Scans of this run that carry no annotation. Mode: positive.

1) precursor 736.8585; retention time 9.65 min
mz,intensity
158.9646,21
171.1506,5
179.2298,6
200.0181,5
226.9529,100
227.9545,7
252.8522,5
270.0739,6
294.9380,14
344.9215,5
357.1894,6
362.9264,56
364.9386,5
381.2842,5
430.9132,30
431.9182,6
463.8760,5
498.9012,23
499.0093,5
499.9088,9
566.8846,10
566.9579,6
634.8870,8
668.8323,5
670.2885,5
672.4987,5
702.8665,6
734.5384,5

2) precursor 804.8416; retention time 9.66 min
mz,intensity
116.9203,10
158.9642,25
226.9514,100
228.9607,9
297.9560,9
322.8020,8
337.1093,13
357.1293,9
362.9274,66
363.9320,9
430.9140,68
497.7354,8
498.9044,22
566.8977,19
570.8499,8
587.5313,8
598.8393,10
600.8067,9
617.7244,9
626.8811,8
634.8758,14
702.8557,12
702.8670,15
770.8572,28
771.4536,9
771.8476,12
785.5175,10
802.5676,8

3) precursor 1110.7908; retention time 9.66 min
mz,intensity
158.9664,24
226.9509,100
354.2679,11
362.9234,14
430.9145,84
498.8990,48
566.8882,33
567.8903,14
634.8791,20
648.4564,11
648.5272,11
702.8568,52
703.8572,14
704.8820,11
770.8472,27
838.8248,22
838.9381,13
839.8367,13
906.8282,28
940.8441,11
974.8213,23
975.7750,15
1008.8172,13
1029.5280,11
1040.3129,11
1042.8816,11
1043.8086,14
1048.8152,12

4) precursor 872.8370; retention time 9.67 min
mz,intensity
114.9826,9
158.9615,27
159.9740,10
184.0859,10
226.9530,100
244.9192,10
265.9690,11
294.9470,12
306.9015,9
362.9237,67
410.0740,11
430.9164,35
463.1697,10
468.2503,10
498.9066,25
499.8965,11
536.9167,10
566.8937,10
567.9224,10
634.8663,33
634.9043,13
636.8677,14
679.4055,9
702.8708,19
724.0566,9
770.8558,15
805.4938,9
838.8489,12

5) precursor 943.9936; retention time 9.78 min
mz,intensity
107.0846,12
117.0556,13
166.0897,12
197.1206,12
209.1180,12
226.9540,12
237.1581,12
249.1566,12
276.8304,13
284.1466,14
343.1863,18
351.2276,12
383.7376,14
422.9371,12
480.2659,15
559.3320,13
633.3590,16
639.8812,12
666.1652,13
687.6599,12
711.7115,12
762.1251,13
796.7973,12
817.7286,12
828.5964,13
898.8180,12
941.7151,13
943.9920,100

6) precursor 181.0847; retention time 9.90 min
mz,intensity
60.0251,6
63.0716,8
73.9128,6
95.9762,8
97.9686,100
100.9276,9
102.0304,12
105.0695,7
110.9544,8
111.9484,8
112.9574,15
113.9606,14
113.9825,7
118.9413,7
123.0929,7
128.9420,8
131.9681,8
132.9567,10
140.9455,12
140.9986,8
141.9571,20
142.9574,8
161.0546,7
167.0290,7
169.9507,8
170.9138,8
172.9422,9
178.9875,7

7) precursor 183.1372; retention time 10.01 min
mz,intensity
53.9496,6
62.0003,5
66.0285,6
67.9967,5
95.1058,7
96.9954,6
97.9906,100
98.8579,6
98.9893,11
99.9941,6
100.9544,16
107.0856,6
113.9894,21
114.9609,5
115.0782,7
118.9654,6
123.0747,6
124.0087,5
126.9917,10
130.9941,6
132.0246,5
133.0571,5
140.9774,6
141.9912,17
143.9876,7
154.1014,7
158.9944,6
170.0633,7

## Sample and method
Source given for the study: Homo sapiens
MS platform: maXis
Preparation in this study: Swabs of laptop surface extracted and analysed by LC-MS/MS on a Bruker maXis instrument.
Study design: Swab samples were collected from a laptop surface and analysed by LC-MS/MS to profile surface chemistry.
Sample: setting: laptop surface; material: laptop surface swab
Data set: laptop v3
